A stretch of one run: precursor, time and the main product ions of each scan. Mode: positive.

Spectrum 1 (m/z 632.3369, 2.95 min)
# +++ (40-100%)
632.337
# ++ (10-40%)
175.119
# + (0-10%)
258.107	271.179	299.138	327.131	345.141	503.296	614.332	615.323

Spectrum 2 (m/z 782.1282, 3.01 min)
# +++ (40-100%)
144.081
# ++ (10-40%)
145.084	161.107	622.030
# + (0-10%)
162.109	188.093

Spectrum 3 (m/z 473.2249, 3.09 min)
# +++ (40-100%)
195.077	223.072
# ++ (10-40%)
116.071	196.080	224.074	294.145
# + (0-10%)
213.087	322.140	345.130

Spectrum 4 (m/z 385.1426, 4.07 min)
# +++ (40-100%)
180.102
# ++ (10-40%)
124.075	181.104
# + (0-10%)
303.172

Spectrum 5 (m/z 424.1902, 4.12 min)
# +++ (40-100%)
180.102
# ++ (10-40%)
124.076	181.105	303.169
# + (0-10%)
86.097	210.059	218.048	298.096	304.170	341.112

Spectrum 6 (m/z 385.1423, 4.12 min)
# +++ (40-100%)
180.102
# ++ (10-40%)
124.076	181.104
# + (0-10%)
107.087	303.167	383.200

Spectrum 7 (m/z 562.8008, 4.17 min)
# +++ (40-100%)
215.139
# ++ (10-40%)
70.065	86.097	214.118	216.140
# + (0-10%)
120.078	127.050	171.115	241.089	505.173

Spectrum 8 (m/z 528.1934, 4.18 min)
# +++ (40-100%)
487.166	505.178
# ++ (10-40%)
488.172	506.182	507.179
# + (0-10%)
196.942	427.148	469.153	503.159	523.190

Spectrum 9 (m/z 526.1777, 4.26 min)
# +++ (40-100%)
485.151	503.162
# ++ (10-40%)
486.155	504.165
# + (0-10%)
369.174	387.184	405.194	423.206	487.152	505.162

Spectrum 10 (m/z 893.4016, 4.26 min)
# +++ (40-100%)
331.227	349.237
# ++ (10-40%)
271.206	313.217	332.230	350.240
# + (0-10%)
283.206	295.206

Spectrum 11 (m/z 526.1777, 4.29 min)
# +++ (40-100%)
485.152	503.162
# ++ (10-40%)
387.184	405.194	486.154	504.165	505.161
# + (0-10%)
369.175	487.149	521.168

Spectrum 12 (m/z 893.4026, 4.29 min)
# +++ (40-100%)
331.227
# ++ (10-40%)
271.206	313.219	332.232	349.238	350.241	637.322	638.324	890.501	891.494

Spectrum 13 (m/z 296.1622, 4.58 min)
# +++ (40-100%)
110.059	124.075	125.082
# ++ (10-40%)
136.075	164.071	211.122	225.138	271.142	282.137	285.160

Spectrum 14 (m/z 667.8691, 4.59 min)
# +++ (40-100%)
229.154
# ++ (10-40%)
70.066	143.116	171.115	180.104	183.150	229.118	262.139	300.154
# + (0-10%)
230.159

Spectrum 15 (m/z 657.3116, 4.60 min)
# +++ (40-100%)
280.080	345.145
# ++ (10-40%)
182.080	193.134	236.090	333.145	346.145	456.212	516.233	639.301

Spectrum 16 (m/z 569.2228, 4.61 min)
# +++ (40-100%)
567.354
# ++ (10-40%)
136.921	180.103	469.160	471.171	487.170	489.182	505.179	549.338	566.336

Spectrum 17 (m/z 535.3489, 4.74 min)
# +++ (40-100%)
170.093	241.129	411.220	429.231	447.242	465.253	483.263	535.352
# ++ (10-40%)
466.254	517.337

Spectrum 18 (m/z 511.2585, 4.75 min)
# +++ (40-100%)
469.157	487.167
# ++ (10-40%)
301.151	371.191	389.199	407.215	451.144	470.156	488.172
# + (0-10%)
471.160

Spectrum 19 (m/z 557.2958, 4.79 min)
# +++ (40-100%)
206.080	223.107
# ++ (10-40%)
162.091	207.084	273.123	291.132	293.148	398.207	414.201
# + (0-10%)
133.100

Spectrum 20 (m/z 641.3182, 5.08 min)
# +++ (40-100%)
180.102	206.081	303.170	308.112	398.208
# ++ (10-40%)
280.118	301.153	309.117	429.167	431.178

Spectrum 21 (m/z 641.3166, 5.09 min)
# +++ (40-100%)
180.102	308.113	398.208
# ++ (10-40%)
206.080	217.120	280.119	301.153	303.171	373.121	429.164

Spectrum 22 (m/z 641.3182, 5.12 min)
# +++ (40-100%)
180.101	308.113	398.208
# ++ (10-40%)
217.118	280.118	301.155	303.170	393.164	399.211	516.235

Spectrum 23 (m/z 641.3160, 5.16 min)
# +++ (40-100%)
180.102	303.169	308.111
# ++ (10-40%)
206.082	301.156	398.209	429.169	430.166	431.176	527.196

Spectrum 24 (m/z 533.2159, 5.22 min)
# +++ (40-100%)
142.938
# ++ (10-40%)
413.265	531.354	533.209
# + (0-10%)
414.264	414.298	417.240	429.237	447.240	465.255

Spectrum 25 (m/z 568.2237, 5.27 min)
# +++ (40-100%)
395.226	413.234	452.252	470.256	488.269	493.195	511.202
# ++ (10-40%)
431.246	515.172	568.228

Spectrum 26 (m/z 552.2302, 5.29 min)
# +++ (40-100%)
395.225	413.236	493.193	511.203
# ++ (10-40%)
396.228	411.220	414.241	431.247	494.197	512.205

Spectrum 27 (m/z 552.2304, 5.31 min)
# +++ (40-100%)
395.226	413.237	493.192	511.203
# ++ (10-40%)
396.228	411.221	414.239	431.245	494.198	549.334

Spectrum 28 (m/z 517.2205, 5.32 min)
# +++ (40-100%)
142.939
# ++ (10-40%)
241.131	397.268
# + (0-10%)
126.103	144.933	147.116	159.114	399.325

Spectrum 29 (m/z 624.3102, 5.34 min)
# +++ (40-100%)
622.029
# ++ (10-40%)
540.006
# + (0-10%)
477.990	558.017

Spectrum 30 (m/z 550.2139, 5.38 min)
# +++ (40-100%)
447.241	509.188	527.199
# ++ (10-40%)
411.222	429.232	448.246	510.191	528.202	529.200	545.208

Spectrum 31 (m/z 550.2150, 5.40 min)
# +++ (40-100%)
429.232	447.240	509.189	527.200
# ++ (10-40%)
395.224	411.223	493.192	511.199	529.212	545.211

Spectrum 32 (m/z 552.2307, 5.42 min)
# +++ (40-100%)
395.225	413.237	431.246	447.243	493.194	511.202	527.198	529.211
# ++ (10-40%)
411.221	414.238

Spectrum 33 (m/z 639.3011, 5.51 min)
# +++ (40-100%)
301.155
# ++ (10-40%)
302.160	431.180	432.190
# + (0-10%)
287.136	288.146	303.165	357.142	371.161	413.171

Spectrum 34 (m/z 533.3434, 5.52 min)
# +++ (40-100%)
533.343
# ++ (10-40%)
447.241	465.249	531.327
# + (0-10%)
301.154	411.218	451.257	453.259	483.268

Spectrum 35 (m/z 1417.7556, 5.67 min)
# +++ (40-100%)
357.279
# ++ (10-40%)
358.283	375.289
# + (0-10%)
339.268	359.285	376.293	767.583	768.586	847.541	865.550

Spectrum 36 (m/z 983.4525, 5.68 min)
# +++ (40-100%)
397.272	885.486	886.489
# ++ (10-40%)
398.274	511.203	529.214	530.218	787.518	887.493
# + (0-10%)
357.280

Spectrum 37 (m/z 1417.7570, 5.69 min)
# +++ (40-100%)
357.279
# ++ (10-40%)
358.282	375.289
# + (0-10%)
339.269	376.293	749.572	767.581	768.586	847.538	865.548

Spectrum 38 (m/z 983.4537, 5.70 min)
# +++ (40-100%)
397.271	885.486	886.489
# ++ (10-40%)
357.277	398.274	511.202	529.215	787.520	887.490
# + (0-10%)
547.223

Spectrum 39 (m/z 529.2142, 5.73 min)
# +++ (40-100%)
395.225	411.198	413.232	431.249	493.191	511.202	529.213
# ++ (10-40%)
414.240	429.212	527.339

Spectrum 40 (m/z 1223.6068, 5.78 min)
# +++ (40-100%)
631.281	1223.607
# ++ (10-40%)
632.284
# + (0-10%)
365.139	508.214	615.316	633.287	637.297

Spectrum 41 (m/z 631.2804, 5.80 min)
# +++ (40-100%)
212.018	258.023	329.118	347.130	365.139	631.280
# ++ (10-40%)
185.007	348.131	506.193	508.211

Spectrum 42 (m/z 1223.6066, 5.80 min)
# +++ (40-100%)
631.281	632.285
# ++ (10-40%)
1223.616
# + (0-10%)
180.101	347.134	508.224	509.210	615.317

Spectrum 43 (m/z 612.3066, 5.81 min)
# +++ (40-100%)
202.084	313.153	325.153
# ++ (10-40%)
314.155
# + (0-10%)
146.058	180.102	303.168	326.160	347.126	490.230

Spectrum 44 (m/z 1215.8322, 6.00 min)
# +++ (40-100%)
823.540	824.543
# ++ (10-40%)
825.546
# + (0-10%)
826.548

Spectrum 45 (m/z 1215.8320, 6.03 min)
# +++ (40-100%)
821.523	822.527	823.538	824.542
# ++ (10-40%)
819.509	820.513	825.541
# + (0-10%)
435.248	827.540

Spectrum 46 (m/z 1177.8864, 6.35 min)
# +++ (40-100%)
357.280	358.283
# ++ (10-40%)
339.269	375.290	785.593	786.597
# + (0-10%)
359.286	376.293	767.583	787.600

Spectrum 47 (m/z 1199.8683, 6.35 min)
# +++ (40-100%)
415.283
# ++ (10-40%)
416.286	433.293	807.575
# + (0-10%)
417.289	434.297	808.578

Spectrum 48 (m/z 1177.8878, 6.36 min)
# +++ (40-100%)
357.280	358.283
# ++ (10-40%)
339.269	375.290	376.293	785.594	786.597
# + (0-10%)
359.286	393.301	767.583

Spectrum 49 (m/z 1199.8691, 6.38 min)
# +++ (40-100%)
415.283
# ++ (10-40%)
416.286	433.293	807.576
# + (0-10%)
413.268	417.290	434.297	808.579

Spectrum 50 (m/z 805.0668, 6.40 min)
# +++ (40-100%)
413.267	415.283
# ++ (10-40%)
357.280	414.270	416.286	433.293
# + (0-10%)
358.283	608.419	608.921

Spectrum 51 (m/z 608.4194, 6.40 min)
# +++ (40-100%)
357.280
# ++ (10-40%)
358.283	429.232	431.248	447.243	449.259	467.269
# + (0-10%)
413.237	448.246	450.261

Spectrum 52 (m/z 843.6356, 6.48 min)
# +++ (40-100%)
397.311	415.322
# ++ (10-40%)
357.281	398.313	416.326
# + (0-10%)
395.296	399.314	413.308

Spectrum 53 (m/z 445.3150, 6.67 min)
# +++ (40-100%)
445.315
# ++ (10-40%)
165.092
# + (0-10%)
81.071	163.076	166.093	197.039	201.164

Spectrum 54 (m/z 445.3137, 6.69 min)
# +++ (40-100%)
445.314
# ++ (10-40%)
165.090
# + (0-10%)
163.076	241.110	253.195	443.273

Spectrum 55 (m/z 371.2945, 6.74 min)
# +++ (40-100%)
327.973	329.969
# ++ (10-40%)
142.005	291.997	328.977
# + (0-10%)
264.984	293.001	293.999	330.970	331.968

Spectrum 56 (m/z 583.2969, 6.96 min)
# +++ (40-100%)
547.276	565.284	583.296
# ++ (10-40%)
465.304	483.315	548.281	549.276	566.290
# + (0-10%)
486.299	501.325

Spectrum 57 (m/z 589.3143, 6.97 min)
# +++ (40-100%)
589.314
# ++ (10-40%)
223.071	299.139	485.359	507.343
# + (0-10%)
126.944	180.102	464.216	486.368	489.334

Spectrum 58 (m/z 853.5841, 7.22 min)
# +++ (40-100%)
853.588
# + (0-10%)
401.330	473.290

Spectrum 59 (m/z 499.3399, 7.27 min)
# +++ (40-100%)
499.340
# ++ (10-40%)
397.244	415.255	433.264	451.273
# + (0-10%)
398.247	416.255	434.268	452.278	497.360

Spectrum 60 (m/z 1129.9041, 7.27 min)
# +++ (40-100%)
359.295
# ++ (10-40%)
341.284	360.298
# + (0-10%)
195.139	323.274	342.288

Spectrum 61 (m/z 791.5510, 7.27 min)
# +++ (40-100%)
415.253	433.264	451.273	791.549
# ++ (10-40%)
416.255	434.265	452.277
# + (0-10%)
359.295	397.243	399.328

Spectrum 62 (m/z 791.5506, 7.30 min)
# +++ (40-100%)
415.255	433.263	451.274	791.551
# ++ (10-40%)
397.244	416.254	434.267	452.281
# + (0-10%)
453.275	469.279

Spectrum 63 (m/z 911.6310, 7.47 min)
# +++ (40-100%)
911.630
# + (0-10%)
397.188	501.355	502.355

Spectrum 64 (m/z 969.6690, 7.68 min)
# +++ (40-100%)
969.672
# + (0-10%)
501.357

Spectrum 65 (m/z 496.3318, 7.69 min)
# +++ (40-100%)
496.329
# + (0-10%)
157.106	477.334	493.306

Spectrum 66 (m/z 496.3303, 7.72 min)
# +++ (40-100%)
496.331
# + (0-10%)
165.091	389.248

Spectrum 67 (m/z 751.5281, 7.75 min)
# +++ (40-100%)
590.422	591.423
# ++ (10-40%)
592.434	608.432	609.433	715.508
# + (0-10%)
593.439	610.446	626.440	716.505

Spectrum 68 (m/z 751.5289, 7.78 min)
# +++ (40-100%)
590.422	591.424
# ++ (10-40%)
592.438	608.429	609.433
# + (0-10%)
593.426	610.448	626.439	715.509	716.514

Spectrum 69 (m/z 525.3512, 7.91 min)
# +++ (40-100%)
525.351

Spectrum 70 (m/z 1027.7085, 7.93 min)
# +++ (40-100%)
1027.712

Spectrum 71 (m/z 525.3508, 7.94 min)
# +++ (40-100%)
525.353
# + (0-10%)
389.244	505.334

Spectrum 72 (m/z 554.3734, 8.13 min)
# +++ (40-100%)
554.373
# ++ (10-40%)
551.630
# + (0-10%)
552.635

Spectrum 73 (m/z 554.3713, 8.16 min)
# +++ (40-100%)
554.372
# + (0-10%)
313.201	389.256	390.246	505.333	551.637

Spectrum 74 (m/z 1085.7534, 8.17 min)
# +++ (40-100%)
1085.757
# + (0-10%)
175.134

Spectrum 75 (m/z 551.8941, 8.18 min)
# +++ (40-100%)
233.175	389.251	447.291

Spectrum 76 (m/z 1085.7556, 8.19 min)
# +++ (40-100%)
1085.755

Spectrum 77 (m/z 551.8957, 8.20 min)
# +++ (40-100%)
80.949	389.244	447.289	505.336

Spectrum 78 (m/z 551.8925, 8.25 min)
# +++ (40-100%)
298.345

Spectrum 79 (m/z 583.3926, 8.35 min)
# +++ (40-100%)
583.394
# + (0-10%)
389.244	447.299

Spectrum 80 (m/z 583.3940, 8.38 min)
# +++ (40-100%)
583.393
# + (0-10%)
117.092	175.134	331.214	389.248	447.294	505.347	581.357

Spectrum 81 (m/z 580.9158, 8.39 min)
# +++ (40-100%)
175.132	389.253	447.294

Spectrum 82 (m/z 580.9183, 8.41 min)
# +++ (40-100%)
255.158	389.252	447.299	578.661

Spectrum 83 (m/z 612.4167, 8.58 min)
# +++ (40-100%)
612.414
# + (0-10%)
313.197	447.293	505.329

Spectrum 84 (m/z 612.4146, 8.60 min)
# +++ (40-100%)
612.414
# + (0-10%)
117.091	389.251	505.337	563.386

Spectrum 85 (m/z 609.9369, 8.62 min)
# +++ (40-100%)
117.092	331.206	447.301	505.339	563.376
# ++ (10-40%)
389.242	485.359

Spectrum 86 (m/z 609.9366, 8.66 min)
# +++ (40-100%)
80.947	331.218	389.257	447.295	505.331

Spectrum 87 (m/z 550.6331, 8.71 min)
# +++ (40-100%)
550.632
# + (0-10%)
80.950	223.062	225.043	355.074	356.069

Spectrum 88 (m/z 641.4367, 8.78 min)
# +++ (40-100%)
641.436
# + (0-10%)
117.092	121.012	137.008	153.005	155.020	171.013	255.156	391.308

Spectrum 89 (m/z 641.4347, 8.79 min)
# +++ (40-100%)
641.435
# + (0-10%)
121.014	137.010	153.003	155.021	171.016	331.205	391.302	447.288	475.195

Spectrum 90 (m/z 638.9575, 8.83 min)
# +++ (40-100%)
117.091	121.015	171.011	175.134	389.247	447.293
# ++ (10-40%)
137.009	244.169	331.204	391.311

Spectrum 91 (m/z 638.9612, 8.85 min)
# +++ (40-100%)
117.091	137.008	285.813	389.258	391.313	447.289	505.333

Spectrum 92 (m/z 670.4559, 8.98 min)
# +++ (40-100%)
670.457
# + (0-10%)
121.014	155.022	162.907	171.014	351.802	370.824	391.303	447.292	619.408

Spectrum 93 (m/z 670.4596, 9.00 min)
# +++ (40-100%)
670.458
# + (0-10%)
121.013	137.009	153.003	162.905	171.019	311.297	447.301	505.350	563.370

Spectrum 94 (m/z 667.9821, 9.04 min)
# +++ (40-100%)
171.016	311.294	389.255	391.305	448.298	497.273
# ++ (10-40%)
121.014	175.139	563.385	643.592

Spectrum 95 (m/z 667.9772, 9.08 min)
# +++ (40-100%)
121.014	137.007	153.004	171.015	284.818	311.294	370.814	391.305	392.306	643.585

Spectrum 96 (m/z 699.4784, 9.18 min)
# +++ (40-100%)
699.476
# + (0-10%)
175.134	389.252	447.303	505.330	643.590

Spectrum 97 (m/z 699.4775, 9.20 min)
# +++ (40-100%)
699.478
# + (0-10%)
389.251	447.297	697.034

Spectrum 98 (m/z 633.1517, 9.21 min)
# +++ (40-100%)
633.152
# + (0-10%)
223.066	224.068	225.061	287.009	301.058	355.069	356.072	357.067	358.075

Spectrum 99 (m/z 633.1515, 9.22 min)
# +++ (40-100%)
633.153
# ++ (10-40%)
357.068
# + (0-10%)
223.063	225.066	282.053	287.008	301.064	355.067	356.072	358.065

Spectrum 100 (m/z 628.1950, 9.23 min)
# +++ (40-100%)
223.065	355.071	356.070
# ++ (10-40%)
266.998	281.052	285.009	299.063	357.068	359.026	371.100

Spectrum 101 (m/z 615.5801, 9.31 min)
# +++ (40-100%)
615.580
# + (0-10%)
540.014

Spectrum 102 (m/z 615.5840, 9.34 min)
# +++ (40-100%)
615.584
# + (0-10%)
540.001

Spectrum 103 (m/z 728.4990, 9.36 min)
# +++ (40-100%)
728.497
# + (0-10%)
117.091	157.102	190.899	563.379

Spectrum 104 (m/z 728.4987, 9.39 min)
# +++ (40-100%)
728.500
# + (0-10%)
117.092	284.818	389.246	505.333

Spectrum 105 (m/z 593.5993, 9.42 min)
# +++ (40-100%)
310.312
# ++ (10-40%)
309.327	311.313	327.338
# + (0-10%)
328.339	338.345	593.602

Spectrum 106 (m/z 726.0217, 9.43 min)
# +++ (40-100%)
505.337

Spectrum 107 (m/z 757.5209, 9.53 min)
# +++ (40-100%)
757.523
# + (0-10%)
80.946	284.815

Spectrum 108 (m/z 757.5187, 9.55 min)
# +++ (40-100%)
757.520
# + (0-10%)
284.815	616.589

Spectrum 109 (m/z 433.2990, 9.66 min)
# +++ (40-100%)
164.986	179.001	180.981	194.997	197.013	210.992	213.006	214.986	229.003
# ++ (10-40%)
198.990

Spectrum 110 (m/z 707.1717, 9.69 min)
# +++ (40-100%)
707.170
# + (0-10%)
223.062	299.062	300.065	301.060	355.071	356.070	357.068	359.032	361.030

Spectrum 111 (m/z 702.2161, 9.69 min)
# +++ (40-100%)
223.064	355.070
# ++ (10-40%)
285.013	299.063	341.018	356.072	357.069	359.028	371.102	429.090

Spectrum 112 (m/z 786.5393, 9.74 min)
# +++ (40-100%)
786.539
# ++ (10-40%)
184.075
# + (0-10%)
190.906	284.812	285.817	342.772

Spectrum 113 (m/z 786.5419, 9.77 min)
# +++ (40-100%)
786.541
# + (0-10%)
184.073	190.903	284.817	389.256	783.179

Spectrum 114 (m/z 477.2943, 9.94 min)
# +++ (40-100%)
253.043	309.105
# ++ (10-40%)
147.117	310.109	365.169
# + (0-10%)
91.053	254.048	271.052	327.116	366.173

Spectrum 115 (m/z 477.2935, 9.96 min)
# +++ (40-100%)
253.043
# ++ (10-40%)
254.047	309.106	365.167
# + (0-10%)
147.117	171.017	271.056	310.104	363.170	366.170

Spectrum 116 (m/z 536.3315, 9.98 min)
# +++ (40-100%)
282.281
# ++ (10-40%)
253.043	281.293	283.282	299.305	309.105	365.168	499.271
# + (0-10%)
366.174	421.228

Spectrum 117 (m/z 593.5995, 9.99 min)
# +++ (40-100%)
310.312
# ++ (10-40%)
309.330	311.313	327.337
# + (0-10%)
312.319	328.343	433.295	593.600

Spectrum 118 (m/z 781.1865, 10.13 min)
# +++ (40-100%)
781.188
# ++ (10-40%)
355.071	356.068	357.069
# + (0-10%)
223.067	285.010	299.062	301.065	371.102	430.086

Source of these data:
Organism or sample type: Acinonyx jubatus
Acquired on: maXis
Run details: time: DAY 6; material: feces; health: healthy; treatment: diet change to new meat diet; method: C18 positive ESI maXis
Dataset: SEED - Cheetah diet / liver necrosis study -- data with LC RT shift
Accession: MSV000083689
